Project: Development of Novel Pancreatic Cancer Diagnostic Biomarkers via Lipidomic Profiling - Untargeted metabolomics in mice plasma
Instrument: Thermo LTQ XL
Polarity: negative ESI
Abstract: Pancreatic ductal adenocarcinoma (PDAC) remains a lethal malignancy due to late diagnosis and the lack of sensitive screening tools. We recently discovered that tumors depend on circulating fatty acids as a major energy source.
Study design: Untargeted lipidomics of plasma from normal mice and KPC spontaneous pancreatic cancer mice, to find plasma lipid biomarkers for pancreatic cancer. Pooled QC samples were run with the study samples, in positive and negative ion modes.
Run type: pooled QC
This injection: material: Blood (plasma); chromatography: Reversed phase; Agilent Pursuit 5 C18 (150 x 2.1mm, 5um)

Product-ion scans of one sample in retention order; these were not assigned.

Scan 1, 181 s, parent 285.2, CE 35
149.0,171; 158.7,66; 170.9,96; 199.4,170; 200.8,61; 216.2,52; 217.0,409; 218.0,131; 223.2,999; 224.1,69; 225.1,52; 227.2,92; 239.2,199; 240.4,156; 241.2,464; 248.4,62; 253.1,115; 257.1,88; 264.3,50; 265.3,163; 267.4,733; 270.4,65

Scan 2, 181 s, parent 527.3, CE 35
304.8,25; 306.6,20; 383.5,21; 391.3,430; 401.0,21; 410.2,46; 435.2,57; 459.3,999; 460.3,48; 477.5,21; 481.0,88; 481.7,69

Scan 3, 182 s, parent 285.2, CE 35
149.0,168; 154.9,136; 158.9,106; 171.2,124; 171.9,91; 213.3,113; 216.2,143; 217.0,481; 223.2,999; 224.3,178; 225.2,109; 229.2,58; 238.2,52; 239.4,68; 240.4,201; 241.3,248; 242.3,124; 243.1,151; 252.2,53; 265.0,57; 267.3,351; 268.3,121

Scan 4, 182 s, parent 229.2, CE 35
92.8,404; 103.0,89; 116.9,71; 125.1,128; 127.8,188; 148.0,75; 153.0,140; 156.6,74; 160.0,393; 160.9,534; 167.1,436; 183.3,822; 184.2,222; 185.2,999; 187.2,289; 197.3,461; 198.1,967; 199.0,335; 210.1,344; 211.1,779; 212.2,101; 229.2,220

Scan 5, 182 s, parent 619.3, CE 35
223.0,460; 240.9,502; 242.2,44; 259.1,55; 303.2,576; 304.3,140; 315.1,999; 316.2,105; 333.3,57; 415.1,31; 439.4,109; 449.3,36; 482.0,38; 491.3,52; 492.7,63; 502.3,68; 550.7,206; 551.7,89; 572.3,36; 573.2,54; 574.4,32; 576.2,55

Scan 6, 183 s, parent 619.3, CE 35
223.0,619; 241.1,482; 259.2,176; 260.0,48; 302.1,95; 303.3,999; 304.4,81; 311.0,41; 315.2,932; 316.2,137; 333.1,163; 396.7,60; 410.4,40; 439.6,67; 483.0,159; 527.7,113; 530.0,46; 551.4,65; 560.3,156; 572.3,113; 573.1,223; 574.0,70

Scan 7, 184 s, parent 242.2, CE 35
174.9,92; 197.3,142; 198.2,999; 225.2,23

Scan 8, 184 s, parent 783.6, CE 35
240.2,102; 309.3,21; 311.3,106; 341.5,27; 368.9,142; 369.5,25; 389.3,29; 391.3,999; 494.5,32; 552.4,38; 576.1,24; 590.4,55; 601.4,37; 647.3,36; 648.8,31; 669.1,27; 715.6,36; 725.4,27; 737.1,91; 748.3,26; 750.9,44; 763.8,32

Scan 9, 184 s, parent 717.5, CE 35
325.2,999

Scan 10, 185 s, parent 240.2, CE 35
102.9,45; 196.1,999; 197.2,56

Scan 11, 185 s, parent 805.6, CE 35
240.2,41; 391.3,999; 654.5,34

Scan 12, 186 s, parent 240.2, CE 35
102.9,30; 196.2,999; 197.2,42

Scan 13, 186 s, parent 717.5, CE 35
325.3,999

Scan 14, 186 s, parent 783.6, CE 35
311.2,20; 369.3,25; 391.4,999; 736.4,21; 737.7,30

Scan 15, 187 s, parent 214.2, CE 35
95.0,54; 107.0,22; 122.9,38; 129.0,43; 142.1,23; 145.9,112; 146.9,59; 151.1,22; 152.7,40; 169.0,999; 171.0,338; 173.1,69; 185.2,43; 196.5,110; 197.4,82; 198.2,25; 198.8,37; 214.4,203

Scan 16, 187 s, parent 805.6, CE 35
240.1,34; 391.4,999; 628.4,23; 654.6,31

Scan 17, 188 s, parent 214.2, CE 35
86.9,54; 95.0,25; 96.8,32; 111.2,53; 112.8,36; 137.1,34; 141.0,83; 144.3,30; 145.1,160; 153.1,78; 154.9,29; 168.0,28; 169.0,999; 169.9,125; 171.0,99; 184.9,96; 195.3,28; 196.3,176; 198.2,61; 214.1,160

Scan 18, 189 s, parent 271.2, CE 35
103.1,77; 115.9,77; 155.2,186; 158.8,135; 170.3,141; 173.0,104; 199.4,211; 207.3,195; 209.2,427; 210.4,254; 211.6,115; 213.1,85; 222.9,60; 225.3,820; 226.9,861; 227.5,141; 239.0,148; 241.5,69; 250.5,285; 252.2,82; 253.2,999; 254.2,180

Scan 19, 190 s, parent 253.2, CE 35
131.0,89; 134.9,61; 137.0,380; 153.1,43; 160.0,123; 176.8,91; 180.0,58; 185.3,135; 193.1,67; 195.1,49; 207.0,999; 208.4,240; 209.2,926; 210.0,183; 225.2,97; 232.3,110; 235.3,87; 237.3,64

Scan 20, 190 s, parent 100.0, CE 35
56.8,999

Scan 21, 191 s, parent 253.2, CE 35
97.0,125; 123.1,155; 127.0,209; 138.1,119; 163.2,149; 166.8,229; 180.1,245; 183.1,167; 185.1,169; 195.0,356; 207.3,781; 208.2,247; 209.0,999; 210.2,740; 211.3,329; 216.9,121; 232.0,154; 232.8,757; 235.2,499; 236.9,267; 238.1,220; 253.0,315

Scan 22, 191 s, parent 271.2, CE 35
141.1,57; 145.0,54; 158.9,134; 160.9,103; 171.2,83; 177.1,64; 199.1,465; 202.2,54; 203.0,298; 209.2,441; 210.4,64; 211.3,153; 213.0,56; 225.2,999; 226.2,442; 227.2,312; 228.6,149; 242.7,135; 243.9,48; 251.1,89; 251.9,77; 253.2,501

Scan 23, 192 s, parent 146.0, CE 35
72.9,106; 83.0,106; 87.7,249; 88.9,367; 99.0,253; 100.8,999; 102.0,122; 102.7,265; 115.2,207; 116.7,344; 118.1,140; 127.0,504

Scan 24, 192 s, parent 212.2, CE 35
80.8,94; 117.1,53; 139.1,109; 139.9,85; 141.0,52; 144.8,291; 151.1,35; 152.0,37; 165.1,29; 167.2,486; 168.2,22; 168.9,999; 171.0,52; 177.0,89; 180.1,22; 181.4,46; 183.0,77; 184.1,26; 185.0,92; 193.2,57; 195.2,48; 198.2,40

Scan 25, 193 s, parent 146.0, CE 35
70.9,764; 87.1,280; 88.9,999; 100.1,55; 102.0,309; 118.1,362; 128.9,195; 132.9,534; 146.2,137

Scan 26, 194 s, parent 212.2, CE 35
81.0,68; 91.0,45; 143.9,48; 144.9,29; 155.0,21; 167.1,90; 169.0,999; 177.1,33; 183.3,30; 184.9,28; 194.1,24

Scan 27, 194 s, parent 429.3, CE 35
287.2,23; 301.2,24; 329.3,239; 330.3,27; 345.3,21; 359.5,21; 360.2,49; 361.1,122; 362.3,106; 369.4,34; 383.0,28; 384.1,53; 385.4,28; 391.6,190; 401.2,20; 411.3,999; 412.5,301

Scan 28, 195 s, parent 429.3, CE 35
289.2,24; 293.0,30; 302.5,31; 305.3,47; 329.2,85; 330.6,21; 360.9,173; 362.4,138; 371.0,26; 382.6,34; 383.4,35; 384.5,22; 391.5,140; 392.4,51; 393.3,25; 400.6,26; 411.5,999; 412.5,247

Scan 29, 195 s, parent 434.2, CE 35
211.1,999; 263.4,267; 281.3,248; 296.9,909; 297.5,339; 298.7,940; 299.3,342; 323.3,240; 324.9,526; 339.1,257; 349.3,241; 361.5,266; 365.0,711; 366.0,302; 367.1,869; 376.5,236; 388.0,484; 389.5,441; 390.7,282; 397.2,491; 415.1,460; 417.3,484

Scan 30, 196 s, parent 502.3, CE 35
277.3,999; 278.1,79; 303.1,98; 304.3,302; 305.5,94; 364.8,180; 366.9,304; 386.4,118; 413.1,101; 433.3,382; 434.3,742; 435.3,420; 438.6,107; 452.4,294; 455.3,180; 456.5,183; 457.3,77; 465.8,208; 466.5,534; 467.5,155; 483.5,82; 484.4,155
